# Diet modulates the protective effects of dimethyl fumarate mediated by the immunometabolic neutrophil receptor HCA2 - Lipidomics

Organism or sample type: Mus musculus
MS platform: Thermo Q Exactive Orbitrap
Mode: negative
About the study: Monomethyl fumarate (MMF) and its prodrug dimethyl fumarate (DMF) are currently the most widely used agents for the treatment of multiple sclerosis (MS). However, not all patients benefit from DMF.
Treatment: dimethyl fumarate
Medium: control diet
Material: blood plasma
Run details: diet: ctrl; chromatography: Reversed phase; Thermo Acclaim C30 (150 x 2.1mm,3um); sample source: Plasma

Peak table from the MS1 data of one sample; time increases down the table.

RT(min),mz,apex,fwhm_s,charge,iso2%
3.07,481.257,4.2e5,16,-,-
3.11,1025.633,6.0e5,10,-,-
3.11,557.319,4.1e5,19,-,-
3.16,975.640,6.5e5,16,-,-
3.19,2121.329,4.7e5,16,-,-
3.23,1197.651,6.0e5,12,-,-
3.29,1162.724,5.7e5,9,-,-
3.29,641.377,4.2e5,12,-,-
3.29,556.317,3.2e5,12,-,-
3.33,473.282,6.8e5,11,-,-
3.33,999.641,6.1e5,9,-,-
3.33,484.331,4.3e5,11,-,-
3.33,1291.654,3.2e5,9,-,-
3.38,2103.272,2.9e5,11,-,-
3.38,455.316,2.9e5,9,-,-
3.43,1970.196,3.6e5,14,1,74
3.43,2014.220,3.0e5,17,1,-
3.43,546.281,2.0e5,11,-,-
3.47,1882.144,5.1e5,17,1,51
3.47,524.335,4.6e5,14,1,-
3.47,1926.171,4.5e5,20,1,52
3.47,464.314,3.8e5,14,1,-
3.47,660.349,1.6e5,11,-,-
3.47,307.264,1.3e5,14,-,-
3.47,496.304,1.1e5,8,-,-
3.47,533.384,6.5e4,20,-,-
3.47,627.483,6.0e4,14,1,-
3.47,582.356,5.8e4,11,-,-
3.47,796.324,4.1e4,14,-,-
3.52,653.406,5.8e5,14,1,-
3.52,1838.120,4.9e5,17,1,58
3.52,1794.095,4.9e5,20,1,53
3.52,1750.070,4.8e5,17,1,48
3.52,701.427,1.9e5,11,1,-
3.52,691.398,1.9e5,11,-,-
3.52,745.454,1.7e5,11,-,-
3.52,365.987,4.3e4,11,-,-
3.52,341.269,4.2e4,11,-,-
3.57,1706.044,4.2e5,17,1,48
3.57,1662.019,3.3e5,17,1,45
3.57,594.340,1.2e5,14,1,-
3.57,662.327,9.2e4,11,-,-
3.57,505.313,6.4e4,20,-,-
3.62,622.334,3.9e5,14,1,-
3.62,1617.991,2.8e5,17,1,41
3.62,690.322,2.4e5,14,1,-
3.62,1573.966,2.0e5,17,1,46
3.62,758.309,1.6e5,14,1,-
3.62,826.297,7.8e4,17,-,-
3.62,463.291,7.0e4,17,-,-
3.62,598.373,6.6e4,14,1,-
3.62,730.314,6.0e4,11,-,-
3.62,544.318,5.2e4,14,-,-
3.62,894.283,4.7e4,14,-,-
3.62,1117.666,4.0e4,14,-,-
3.62,504.272,4.0e4,17,-,-
3.62,734.349,3.8e4,11,-,-
3.62,853.344,3.7e4,14,-,-
3.62,1049.679,3.5e4,11,-,-
3.66,570.172,5.1e5,22,1,10
3.66,602.162,3.2e5,20,1,9
3.66,494.289,1.8e5,11,1,-
3.66,269.249,1.7e5,20,1,-
3.66,1529.940,1.7e5,17,1,41
3.66,413.306,1.2e5,11,-,-
3.66,1229.332,1.0e5,16,1,-
3.66,1485.916,1.0e5,14,1,35
3.66,674.185,7.0e4,19,1,-
3.66,962.271,3.8e4,17,-,-
3.71,520.341,2.6e5,15,1,-
3.71,466.294,2.3e5,13,1,-
3.71,438.299,1.6e5,11,1,-
3.71,682.150,1.2e5,18,1,-
3.71,750.138,1.0e5,14,1,-
3.71,524.300,8.2e4,13,-,-
3.71,1441.888,7.0e4,14,-,-
3.71,1397.863,4.4e4,11,-,-
3.71,699.079,4.3e4,11,-,-
3.76,580.362,4.1e5,15,1,-
3.76,462.299,2.2e5,12,1,-
3.76,667.308,1.6e5,8,-,-
3.76,735.296,9.7e4,10,-,-
3.76,271.228,6.9e4,12,-,-
3.76,674.220,5.8e4,22,1,-
3.76,520.305,5.3e4,10,-,-
3.80,557.108,5.1e5,9,1,-
3.80,485.069,4.7e5,12,-,-
3.80,390.268,1.1e5,9,-,-
3.80,489.278,9.5e4,9,-,-
3.80,680.056,9.1e4,9,-,-
3.80,509.384,6.4e4,11,-,-
3.83,535.400,4.6e5,10,1,-
3.83,694.430,2.2e5,10,1,-
3.83,424.285,2.2e5,8,1,-
3.83,1151.685,1.9e5,22,-,-
3.83,626.321,1.9e5,26,-,-
3.83,1137.525,1.6e5,19,-,-
3.83,557.382,1.3e5,8,-,-
3.83,1407.698,1.1e5,8,-,-
3.83,339.200,1.0e5,60,-,-
